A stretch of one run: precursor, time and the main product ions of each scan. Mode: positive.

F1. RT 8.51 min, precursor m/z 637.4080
intense, 30-100% at m/z 226.949	491.203	501.226	536.242	537.244.
moderate, 10-30% at m/z 203.149	238.077	283.253	333.169	345.264	362.927	450.240	477.228	478.230	491.267	492.207	494.222	538.254	550.220	563.224	564.229	569.834.

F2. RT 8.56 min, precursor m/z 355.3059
intense, 30-100% at m/z 105.068	146.102	151.146	170.203	192.086	204.098	205.159	220.935	239.948	251.029	274.140	284.897	288.920	313.325	314.291	314.337	335.303	342.198	353.188	353.245	353.281	353.327.

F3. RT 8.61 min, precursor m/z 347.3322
intense, 30-100% at m/z 203.039	218.893	222.904	278.133	279.132	283.157	345.127	345.157.

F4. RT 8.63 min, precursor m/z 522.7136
intense, 30-100% at m/z 156.141	175.105	207.067	210.082	226.950	267.157	270.307	289.111	306.862	340.884	348.339	383.854	401.157	455.227	455.695	462.277	488.337	490.309	517.331	519.837	520.297	520.581.

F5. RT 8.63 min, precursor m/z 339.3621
intense, 30-100% at m/z 203.055	256.901	263.230	337.103.

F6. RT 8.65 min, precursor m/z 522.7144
intense, 30-100% at m/z 121.101	156.985	220.929	230.058	254.299	255.036	257.220	271.319	272.328	288.928	314.283	354.142	403.285	420.762	437.185	463.742	472.335	503.362	505.240	506.780	519.248	519.347.

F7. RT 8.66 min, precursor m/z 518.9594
intense, 30-100% at m/z 175.949	207.036	226.952	245.079	270.308	313.208	314.276	380.862	395.229	472.742	475.151	476.240	479.359	507.314	507.838	511.513	516.356	516.544	517.366.

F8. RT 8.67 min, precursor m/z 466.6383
intense, 30-100% at m/z 125.033	137.133	179.070	188.045	190.166	242.287	243.288	308.682	316.082	321.807	332.886	337.213	344.096	391.235	398.146	409.729	425.183	428.192	445.309	463.278	464.290.

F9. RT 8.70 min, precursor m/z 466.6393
intense, 30-100% at m/z 165.126	226.962	242.283	251.022	253.218	307.162	309.136	313.278	323.841	324.325	335.158	342.142	343.314	347.663	351.280	352.190	371.165	449.264	456.541	463.300	463.786	464.308.

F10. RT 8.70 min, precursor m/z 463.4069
intense, 30-100% at m/z 128.826	131.083	142.973	203.030	221.189	227.205	236.963	243.294	292.885	315.809	327.930	327.962	329.987	349.834	349.916	361.188	393.225	403.301	423.354	461.444.

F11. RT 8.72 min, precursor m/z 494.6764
intense, 30-100% at m/z 125.066	158.958	169.041	183.065	224.949	226.949	242.088	242.282	313.282	327.029	335.122	347.098	347.178	373.265	437.232	443.228	444.222	446.317	447.222	467.982	475.459	492.770.

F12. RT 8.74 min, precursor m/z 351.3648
intense, 30-100% at m/z 218.177	275.277	293.278	312.785	319.064	333.268	349.181	349.241.
moderate, 10-30% at m/z 169.186	185.149	191.179	199.169	205.159	227.064	265.047	273.179	275.126	311.293	312.149	330.945	334.272	335.111.

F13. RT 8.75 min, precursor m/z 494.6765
intense, 30-100% at m/z 102.967	135.099	211.038	211.058	215.014	226.950	237.144	242.282	270.317	288.911	333.161	339.302	365.158	373.207	379.178	403.216	413.272	443.730	447.794	451.287	454.213	463.279.

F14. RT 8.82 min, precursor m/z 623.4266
intense, 30-100% at m/z 475.207	476.216	477.227	485.233	504.244	531.234	532.244	534.255	550.253	551.259	559.233	560.233	605.274	606.275.
moderate, 10-30% at m/z 477.274	497.227	515.246	516.241	521.245	552.270	577.249	620.407.

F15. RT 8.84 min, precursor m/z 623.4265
intense, 30-100% at m/z 476.220	477.229	503.241	515.242	531.237	532.244	549.251	550.257	551.263	552.262	559.231	605.279.
moderate, 10-30% at m/z 460.224	475.214	478.230	486.210	500.217	521.254	533.249	560.239	577.240	606.275.

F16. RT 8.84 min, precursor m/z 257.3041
intense, 30-100% at m/z 101.060	103.073	107.084	111.126	117.089	121.097	123.116	125.095	131.111	143.080	145.118	153.124	159.138	163.148	173.155	175.124	187.167	206.138	225.236	228.142	255.230	257.306.

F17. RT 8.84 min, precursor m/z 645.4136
intense, 30-100% at m/z 352.209	397.083	537.224	538.237	556.227	581.211	607.424	625.440	626.444	642.410	643.452.
moderate, 10-30% at m/z 133.949	232.018	268.121	408.228	511.100	528.238	566.314	566.402	573.259	605.467	614.884.

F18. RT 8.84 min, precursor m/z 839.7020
intense, 30-100% at m/z 226.952	313.275	497.316	498.309	569.315	627.371	693.416	751.411	805.499	806.528	836.516	837.490.
moderate, 10-30% at m/z 155.113	316.112	343.133	471.238	491.280	570.324	639.317	692.393	694.421	752.424.

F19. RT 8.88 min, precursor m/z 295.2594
intense, 30-100% at m/z 257.247.
moderate, 10-30% at m/z 160.131	239.235	275.260	293.239.
faint, 0-10% at m/z 95.086	97.099	99.078	109.100	123.122	125.096	131.102	159.127	187.167	217.119	217.802	221.220	241.257	251.212	293.134	293.176.

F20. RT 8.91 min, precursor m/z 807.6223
intense, 30-100% at m/z 464.190	497.304	551.429	805.504.
moderate, 10-30% at m/z 133.071	188.110	263.166	276.148	329.142	331.183	332.211	352.225	366.245	498.301	529.250	554.275	567.267	685.280	789.430	804.486	804.563	804.941.

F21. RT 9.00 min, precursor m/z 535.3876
intense, 30-100% at m/z 447.213	507.271	533.253.
moderate, 10-30% at m/z 433.198	434.246	435.248	436.258	448.226	461.232	461.276	463.280	474.236	506.231	508.275	509.289	515.246.
faint, 0-10% at m/z 173.097	183.044	433.235	434.209	475.230	504.245.

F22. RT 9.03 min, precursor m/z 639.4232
intense, 30-100% at m/z 465.225	565.244	566.249.
moderate, 10-30% at m/z 167.087	173.092	196.137	215.082	307.142	327.228	328.223	337.009	393.085	479.238	480.250	487.218	521.253	537.231	553.286	580.279	632.333	637.260	637.322.

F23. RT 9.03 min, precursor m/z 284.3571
intense, 30-100% at m/z 93.080	107.087	109.100	123.114	125.096	128.967	134.109	135.118	137.098	137.133	150.135	153.127	157.125	163.148	167.147	183.044	189.108	190.869	195.167	210.190	243.121	247.236.

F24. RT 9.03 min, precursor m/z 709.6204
intense, 30-100% at m/z 157.103	175.130	216.038	324.186	327.221	336.929	347.131	353.668	357.202	358.271	365.141	405.231	415.234	427.094	430.201	437.192	439.380	547.429	691.411	691.495	706.436	707.563.

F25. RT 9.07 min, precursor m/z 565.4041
intense, 30-100% at m/z 109.103	153.165	157.096	158.960	239.167	248.244	262.912	265.251	293.171	342.222	400.655	447.219	477.220	521.231	521.317	522.260	533.254	534.248	539.697	546.305	553.824	563.428.

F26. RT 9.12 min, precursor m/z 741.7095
intense, 30-100% at m/z 141.091	147.110	193.987	195.002	223.205	226.951	241.193	264.046	277.116	288.920	325.120	376.956	392.215	392.924	459.133	482.287	528.836	577.483	712.536	731.453	738.975	739.624.

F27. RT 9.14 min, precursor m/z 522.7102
intense, 30-100% at m/z 112.997	159.133	166.045	182.889	184.886	188.052	229.149	268.293	270.314	313.266	330.836	349.275	353.300	372.865	388.857	402.070	409.172	448.780	475.281	477.353	505.925	512.306.

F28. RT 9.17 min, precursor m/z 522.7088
intense, 30-100% at m/z 158.960	177.088	183.089	186.921	195.020	270.310	271.196	271.321	283.257	288.932	304.910	327.876	380.758	387.975	388.846	410.148	426.383	476.261	483.557	520.353	520.581	520.850.

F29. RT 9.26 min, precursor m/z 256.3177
intense, 30-100% at m/z 128.068	154.911	156.892	175.144	189.162	200.198	209.007	220.237	237.168	238.261	246.049.

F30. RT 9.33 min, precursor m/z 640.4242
intense, 30-100% at m/z 158.960	226.955	285.249	421.234	422.239	434.321	435.267	452.215	465.228	466.232	491.209	504.250	507.276	508.269	535.271	536.273	552.269	562.253	569.316	579.258	598.397	640.421.

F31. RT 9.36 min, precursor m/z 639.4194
intense, 30-100% at m/z 421.232	451.207	452.210	465.234	492.225	503.245	504.256	507.280	508.270	535.270	552.275	554.272	561.251	579.254	600.277	635.479	636.438	639.410.
moderate, 10-30% at m/z 171.018	250.804	367.135	447.887.

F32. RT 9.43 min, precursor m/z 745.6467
intense, 30-100% at m/z 200.951	226.951	237.156	251.128	263.139	331.158	385.227	457.264	472.963	475.259	573.492	577.503	608.648	609.807	662.468	681.783	698.949	708.470	708.968	742.485	743.433	743.486.

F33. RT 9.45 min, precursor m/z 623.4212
intense, 30-100% at m/z 545.253	546.254	573.246	605.276.
moderate, 10-30% at m/z 312.299	461.228	475.211	485.228	503.247	504.258	513.235	514.238	535.267	547.263	564.262	574.250	575.266	606.277.
faint, 0-10% at m/z 366.162	488.323	522.250	536.287.

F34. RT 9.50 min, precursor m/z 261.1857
intense, 30-100% at m/z 129.991	178.984	180.986	186.894	194.087	207.935	233.894	249.133	259.076	259.114	259.167	259.279.

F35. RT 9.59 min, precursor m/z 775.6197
intense, 30-100% at m/z 226.953	242.945	261.160	322.205	366.238	367.239	368.195	369.208	409.183	430.925	432.193	456.841	459.346	466.557	533.583	581.026	591.240	654.439	689.442	724.451	759.548	771.482.

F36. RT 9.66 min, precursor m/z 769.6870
intense, 30-100% at m/z 131.082	158.961	184.891	200.950	201.099	226.949	227.141	237.125	255.114	277.239	283.168	348.201	396.236	527.350	594.471	636.482	637.484	654.487	655.497	675.877	702.868	750.487.

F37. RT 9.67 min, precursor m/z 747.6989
intense, 30-100% at m/z 116.038	134.041	135.115	171.119	226.953	228.045	265.216	292.222	293.207	294.218	310.236	311.241	320.218	328.242	335.234	362.254	426.244	461.199	518.454	614.494	711.517	745.414.

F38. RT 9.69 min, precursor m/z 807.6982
intense, 30-100% at m/z 142.135	147.120	149.130	158.962	184.073	199.989	265.957	329.165	333.203	362.845	415.212	469.911	497.302	498.330	551.274	581.348	678.391	693.416	747.465	748.472	749.474	805.501.

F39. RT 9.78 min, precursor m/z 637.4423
intense, 30-100% at m/z 559.272	560.274	573.244	619.290.
moderate, 10-30% at m/z 226.953	407.218	473.231	474.235	475.231	485.231	486.234	487.246	531.240	531.273	545.254	546.252	547.261	550.286	561.275	587.266	620.291	635.439.

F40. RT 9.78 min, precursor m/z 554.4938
intense, 30-100% at m/z 158.959	199.173	210.113	215.145	282.813	352.910	359.226	375.088	417.731	473.993	478.540	490.860	536.391	543.383	543.881	544.371	551.268	551.898	552.354	552.365	552.420	552.897.

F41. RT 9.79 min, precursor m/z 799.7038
intense, 30-100% at m/z 145.102	158.962	226.953	252.875	288.924	307.158	329.122	362.933	430.931	449.302	470.421	497.362	520.563	543.364	566.171	610.514	630.446	654.494	677.416	781.539	782.519	783.020.

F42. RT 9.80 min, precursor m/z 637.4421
intense, 30-100% at m/z 545.258	559.267	560.275	587.265	619.292.
moderate, 10-30% at m/z 362.925	421.243	422.255	459.215	473.234	477.228	485.235	503.241	517.259	532.237	546.262	549.278	561.275	564.272	565.281	588.268	620.292.

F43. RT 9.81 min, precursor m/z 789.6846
intense, 30-100% at m/z 226.953	497.304	533.270.
moderate, 10-30% at m/z 255.209	257.222	297.199	302.228	313.275	315.192	319.102	351.040	466.534	467.559	498.171	516.880	531.274	535.281	542.294	552.368	785.445	785.521	786.513.

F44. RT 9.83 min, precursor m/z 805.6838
intense, 30-100% at m/z 497.305	569.329	677.421	678.424	759.465	760.467.
moderate, 10-30% at m/z 313.266	387.127	475.322	498.305	523.601	570.330	597.358	637.395	639.396	717.458	718.462	719.446	761.474	762.473	787.494	788.501.

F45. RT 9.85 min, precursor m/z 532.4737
intense, 30-100% at m/z 166.088	173.074	226.951	329.273	336.754	352.293	353.778	358.773	363.816	371.159	393.251	395.219	408.785	465.310	486.745	521.363	521.865	522.375	524.748	529.877	530.387	532.471.

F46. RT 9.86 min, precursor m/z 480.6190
intense, 30-100% at m/z 130.045	205.200	226.946	227.122	228.228	229.067	229.242	256.261	257.267	298.304	342.936	347.258	387.993	393.883	432.856	453.394.

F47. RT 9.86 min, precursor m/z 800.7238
intense, 30-100% at m/z 497.306	569.328	759.468	787.496.
moderate, 10-30% at m/z 226.954	243.082	313.273	314.278	331.184	373.108	383.169	415.167	439.184	583.342	637.396	638.402	677.425	678.426	681.413	707.431	719.432	760.464.

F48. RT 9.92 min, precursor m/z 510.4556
intense, 30-100% at m/z 508.580.
moderate, 10-30% at m/z 137.133	226.951	371.162	486.724	499.357	507.323	507.363	508.330.
faint, 0-10% at m/z 206.889	254.145	263.170	282.317	301.115	320.176	344.183	374.887	435.801	439.147	507.407	507.815	507.860.

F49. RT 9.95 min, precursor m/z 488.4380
intense, 30-100% at m/z 171.116	216.914	226.945	275.165	351.192	351.692	362.924	440.791	446.021	465.190	485.290	485.775	486.313	486.367.

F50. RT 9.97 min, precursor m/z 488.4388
intense, 30-100% at m/z 136.907	167.102	170.999	223.002	226.956	254.138	277.152	301.222	320.144	342.203	351.199	353.018	365.138	365.164	369.092	421.377	443.352	481.264	485.287	485.334	485.857	486.271.

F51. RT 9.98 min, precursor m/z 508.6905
intense, 30-100% at m/z 78.022	162.091	163.154	210.993	226.947	262.863	306.886	308.882	316.225	351.696	352.884	371.159	375.959	379.072	441.130	447.346	452.797	453.792	465.233	465.328	489.810	499.370.

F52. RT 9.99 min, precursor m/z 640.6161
intense, 30-100% at m/z 145.106	158.964	164.930	226.951	252.112	277.192	345.206	362.926	368.224	368.874	377.172	466.531	496.310	553.340	558.835	573.538	591.326	622.469	637.178	637.441	638.328	638.670.

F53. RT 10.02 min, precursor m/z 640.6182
intense, 30-100% at m/z 143.090	155.083	157.085	159.127	170.117	208.971	226.950	288.920	318.325	335.217	404.785	419.270	436.755	569.297	579.483	621.435	622.496	623.479	637.398	637.567	638.429	638.483.

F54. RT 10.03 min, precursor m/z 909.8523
intense, 30-100% at m/z 193.089	199.155	226.950	279.056	294.933	322.861	329.240	348.886	438.857	472.894	500.809	530.308	577.192	608.928	609.244	626.740	634.876	640.954	770.854	843.496	896.041	907.550.

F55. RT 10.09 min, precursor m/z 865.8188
intense, 30-100% at m/z 184.065	199.113	223.137	226.951	294.878	313.222	320.862	335.931	430.909	462.255	469.234	492.143	571.458	583.245	583.307	597.489	608.425	651.438	765.333	772.396	797.766	802.607.

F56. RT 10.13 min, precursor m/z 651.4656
intense, 30-100% at m/z 226.948	362.923	447.917	459.216	473.243	487.266	541.266	559.270	560.269	587.261	588.262	633.307	648.464	649.445.
moderate, 10-30% at m/z 123.082	158.963	358.224	379.921	503.284	513.699	634.311	636.312.

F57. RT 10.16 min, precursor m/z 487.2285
intense, 30-100% at m/z 172.115.
moderate, 10-30% at m/z 116.052	173.118	439.135	485.286.
faint, 0-10% at m/z 78.986	117.055	126.978	137.135	204.086	218.095	280.240	284.906	315.169	404.968	409.309	417.248	441.129	449.369	473.319	485.237	485.482.

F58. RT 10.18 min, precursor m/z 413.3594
intense, 30-100% at m/z 129.985	195.905	302.143	306.249	370.206	371.152	371.229	394.350	410.471	411.473	413.361.
moderate, 10-30% at m/z 325.271	411.239	411.301.

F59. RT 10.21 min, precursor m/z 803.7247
intense, 30-100% at m/z 413.265.
moderate, 10-30% at m/z 414.268.
faint, 0-10% at m/z 226.953	228.948	301.139	302.140	495.304.

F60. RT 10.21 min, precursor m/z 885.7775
intense, 30-100% at m/z 413.262	494.562	495.297	495.568	496.299.
moderate, 10-30% at m/z 497.307	498.314	883.579.
faint, 0-10% at m/z 258.761	361.225	414.267	422.883	459.462	526.400	574.507	609.162	616.873	660.363	687.520	789.615	821.549	823.495.

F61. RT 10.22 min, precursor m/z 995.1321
intense, 30-100% at m/z 522.596	523.597.
moderate, 10-30% at m/z 524.604.
faint, 0-10% at m/z 142.084	158.957	226.947	265.975	270.116	309.216	325.178	374.192	386.001	413.272	447.326	460.803	469.209	520.576	522.522	588.443	651.429	774.362	984.590.

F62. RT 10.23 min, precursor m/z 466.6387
intense, 30-100% at m/z 131.090	184.965	193.049	214.246	219.201	232.126	239.103	242.276	264.924	271.317	285.256	292.062	296.322	314.159	375.822	382.253	390.078	418.418	428.413	449.323	451.355	463.773.

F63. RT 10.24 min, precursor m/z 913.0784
intense, 30-100% at m/z 522.595	523.596.
moderate, 10-30% at m/z 524.593.
faint, 0-10% at m/z 127.037	152.045	215.984	226.954	265.958	267.095	374.977	463.197	466.849	481.557	482.204	495.571	580.283	598.375	746.583	777.551	841.541	842.604	871.453.

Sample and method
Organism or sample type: Cyanobacteria
MS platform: maXis
Study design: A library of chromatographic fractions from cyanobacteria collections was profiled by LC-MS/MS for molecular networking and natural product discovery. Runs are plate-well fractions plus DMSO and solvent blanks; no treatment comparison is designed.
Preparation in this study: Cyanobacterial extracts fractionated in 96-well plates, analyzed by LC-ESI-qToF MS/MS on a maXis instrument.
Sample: method: LC-ESI-qToF MS/MS, maXis
Dataset: Cyanobacteria
